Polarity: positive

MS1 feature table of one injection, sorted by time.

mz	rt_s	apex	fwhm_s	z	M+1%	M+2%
366.282	3081	1.7e4	25	-	-	-
754.545	3081	1.6e4	20	-	-	-
1176.197	3081	1.5e4	15	2	132	-
366.272	3081	1.3e4	31	-	-	-
1465.124	3081	1.3e4	20	-	-	-
1417.034	3081	1.2e4	16	-	-	-
366.276	3081	9.0e3	25	-	-	-
378.018	3083	2.3e4	9	-	-	-
733.531	3083	1.6e4	31	-	-	-
643.588	3083	1.6e4	11	-	-	-
470.357	3083	1.5e4	27	-	-	-
1101.634	3085	1.7e4	9	-	-	-
1101.613	3085	1.5e4	81	-	-	-
732.500	3085	1.3e4	16	-	-	-
1101.768	3085	1.2e4	81	-	-	-
125.347	3085	9.6e3	9	-	-	-
309.997	3086	3.7e4	25	-	-	-
376.022	3086	2.3e4	48	-	-	-
818.413	3086	1.6e4	29	-	-	-
733.583	3086	1.4e4	27	-	-	-
1134.748	3086	1.4e4	34	-	-	-
871.523	3088	1.2e4	98	-	-	-
796.594	3088	9.1e3	18	-	-	-
1088.518	3090	1.3e4	33	-	-	-
1146.756	3090	1.1e4	43	-	-	-
237.187	3090	9.7e3	63	-	-	-
382.029	3092	3.4e4	11	-	-	-
1293.757	3092	3.3e4	122	-	-	-
1089.519	3092	1.6e4	30	-	-	-
1039.796	3092	1.4e4	39	-	-	-
702.524	3092	1.0e4	14	-	-	-
724.492	3094	1.2e4	16	-	-	-
570.458	3095	1.9e4	45	-	-	-
117.589	3095	1.8e4	26	-	-	-
872.528	3095	1.1e4	55	-	-	-
871.551	3095	1.0e4	17	-	-	-
1014.792	3097	2.9e4	110	-	-	-
189.018	3097	2.1e4	40	-	-	-
308.000	3099	4.6e4	14	-	-	-
269.813	3099	1.3e4	9	-	-	-
810.939	3099	8.9e3	34	-	-	-
309.997	3101	3.9e4	12	-	-	-
842.653	3101	1.9e4	50	1	55	-
223.475	3101	1.1e4	31	-	-	-
380.022	3103	2.7e4	178	-	-	-
609.270	3103	2.2e4	36	-	-	-
236.180	3103	1.8e4	52	-	-	-
539.617	3103	1.6e4	25	-	-	-
269.810	3103	1.4e4	26	-	-	-
359.752	3103	1.3e4	56	-	-	-
1139.696	3103	1.1e4	14	-	-	-
382.029	3104	4.2e4	19	-	-	-
1040.811	3104	1.4e4	17	-	-	-
625.458	3104	1.3e4	27	-	-	-
1120.654	3104	1.1e4	26	-	-	-
811.373	3104	9.2e3	12	-	-	-
188.019	3106	3.6e4	34	-	-	-
378.018	3106	2.1e4	16	-	-	-
117.589	3106	1.6e4	31	-	-	-
610.296	3106	1.1e4	51	-	-	-
391.274	3106	9.3e3	26	-	-	-
999.559	3108	2.5e4	24	-	-	-
1369.384	3108	2.1e4	103	-	-	-
740.523	3108	1.1e4	84	-	-	-
643.588	3108	1.1e4	32	-	-	-
188.020	3109	3.1e4	24	-	-	-
304.641	3109	1.8e4	189	-	-	-
1450.951	3109	1.4e4	41	-	-	-
190.016	3109	8.7e3	17	-	-	-
309.997	3111	4.0e4	14	-	-	-
189.018	3111	2.4e4	40	-	-	-
376.021	3111	2.4e4	62	-	-	-
1318.758	3111	2.4e4	93	-	-	-
641.271	3111	1.6e4	50	-	-	-
188.022	3111	1.3e4	24	-	-	-
843.629	3111	1.2e4	60	-	-	-
380.025	3111	1.1e4	12	-	-	-
818.915	3111	1.1e4	45	-	-	-
842.715	3111	9.4e3	47	1	66	-
308.000	3113	4.9e4	26	-	-	-
1000.563	3113	1.7e4	22	-	-	-
1231.749	3113	1.4e4	12	-	-	-
555.175	3113	1.1e4	51	-	-	-
470.356	3113	1.1e4	14	-	-	-
707.490	3113	9.2e3	14	-	-	-
1443.403	3113	8.4e3	15	-	-	-
188.016	3114	2.8e4	54	-	-	-
379.046	3114	1.5e4	9	-	-	-
117.590	3114	1.3e4	117	-	-	-
607.292	3114	1.1e4	67	-	-	-
1146.756	3114	1.0e4	17	-	-	-
842.591	3114	9.5e3	14	-	-	-
842.626	3116	2.7e4	50	-	-	-
1319.769	3116	2.4e4	45	-	-	-
526.431	3116	1.5e4	24	-	-	-
961.587	3118	2.1e4	17	1	56	-
610.259	3118	1.5e4	70	-	-	-
708.465	3118	9.9e3	7	-	-	-
1295.765	3118	9.3e3	39	-	-	-
304.635	3118	9.1e3	75	-	-	-
381.035	3120	5.4e4	21	-	-	-
382.029	3120	3.7e4	57	-	-	-
957.635	3120	3.3e4	29	-	-	-
924.272	3120	1.5e4	65	-	-	-
609.238	3120	1.1e4	80	-	-	-
189.015	3121	2.0e4	38	-	-	-
1320.774	3121	1.9e4	33	-	-	-
851.252	3121	1.8e4	42	-	-	-
850.252	3121	1.8e4	83	-	-	-
1371.383	3121	1.7e4	48	-	-	-
539.635	3121	1.3e4	27	-	-	-
999.290	3121	8.8e3	24	-	-	-
802.560	3123	1.2e4	32	-	-	-
811.376	3123	1.1e4	10	-	-	-
378.018	3125	1.8e4	28	-	-	-
539.619	3125	1.4e4	21	-	-	-
189.019	3126	1.6e4	9	-	-	-
864.655	3126	1.6e4	33	-	-	-
703.213	3126	1.6e4	74	-	-	-
658.509	3126	9.3e3	16	-	-	-
1442.406	3128	1.3e4	7	-	-	-
731.462	3128	1.2e4	30	-	-	-
844.679	3130	3.0e4	49	-	-	-
482.405	3130	1.7e4	14	-	-	-
438.379	3130	1.3e4	28	-	-	-
1060.514	3130	1.0e4	10	-	-	-
308.000	3132	4.0e4	13	-	-	-
1121.642	3132	2.3e4	136	-	-	-
1370.382	3132	2.1e4	66	-	-	-
380.026	3132	1.6e4	16	-	-	-
377.050	3132	1.0e4	16	-	-	-
865.526	3132	1.0e4	14	-	-	-
794.536	3132	1.0e4	34	-	-	-
873.581	3133	1.7e4	87	-	-	-
1139.574	3133	1.6e4	47	-	-	-
811.402	3133	1.6e4	31	-	-	-
1372.381	3133	1.4e4	34	-	-	-
728.367	3133	1.1e4	20	-	-	-
1443.405	3133	9.6e3	15	-	-	-
1039.798	3133	9.2e3	13	-	-	-
382.038	3133	8.7e3	19	-	-	-
380.037	3135	3.2e4	12	-	-	-
777.552	3135	1.5e4	19	-	-	-
726.326	3135	1.5e4	65	-	-	-
1139.620	3135	1.4e4	17	-	-	-
1231.748	3135	1.3e4	15	-	-	-
541.281	3135	1.3e4	21	-	-	-
1134.747	3137	1.5e4	23	-	-	-
309.997	3138	3.0e4	22	-	-	-
770.579	3138	1.4e4	46	-	-	-
843.657	3140	1.3e4	5	-	-	-
1219.781	3140	1.2e4	6	-	-	-
615.499	3142	5.1e4	48	-	-	-
381.036	3142	4.0e4	30	-	-	-
188.019	3142	3.2e4	26	-	-	-
799.534	3142	2.9e4	31	-	-	-
469.400	3142	1.9e4	19	-	-	-
726.332	3142	1.8e4	27	-	-	-
223.476	3142	1.4e4	35	-	-	-
377.046	3142	1.4e4	35	-	-	-
818.414	3142	1.2e4	8	-	-	-
1385.824	3143	2.2e4	21	1	66	-
202.431	3143	1.7e4	30	-	-	-
397.383	3143	1.6e4	61	-	-	-
117.590	3143	1.5e4	107	-	-	-
125.347	3143	1.1e4	9	-	-	-
189.018	3145	1.9e4	26	-	-	-
794.560	3145	1.0e4	28	-	-	-
616.502	3146	2.8e4	36	-	-	-
561.827	3146	2.3e4	147	-	-	-
1495.802	3146	2.1e4	118	-	-	-
800.538	3146	1.8e4	17	-	-	-
1122.646	3146	1.6e4	63	-	-	-
1085.698	3146	1.1e4	16	-	-	-
223.480	3146	9.6e3	9	-	-	-
304.645	3146	9.5e3	35	-	-	-
309.997	3148	2.6e4	6	-	-	-
656.281	3148	2.2e4	29	-	-	-
815.508	3148	1.7e4	12	-	-	-
561.861	3148	1.3e4	215	2	73	-
724.403	3148	1.1e4	35	-	-	-
202.766	3148	1.1e4	34	-	-	-
795.541	3148	9.1e3	17	-	-	-
607.325	3149	3.3e4	11	-	-	-
1216.568	3149	3.0e4	34	-	-	-
796.584	3149	1.5e4	14	-	-	-
303.642	3151	5.3e4	35	2	64	-
304.141	3151	4.5e4	26	-	-	-
1106.672	3151	3.2e4	116	-	-	-
997.570	3151	3.1e4	21	1	69	-
623.287	3151	1.8e4	31	-	-	-
641.271	3151	1.0e4	8	-	-	-
614.485	3151	9.9e3	16	-	-	-
629.274	3153	2.6e4	25	-	-	-
303.634	3153	2.5e4	18	2	40	-
608.243	3153	2.0e4	20	-	-	-
202.425	3153	1.9e4	13	-	-	-
724.338	3153	1.8e4	32	1	55	-
724.389	3153	1.7e4	14	-	-	-
608.252	3154	5.9e4	24	-	-	-
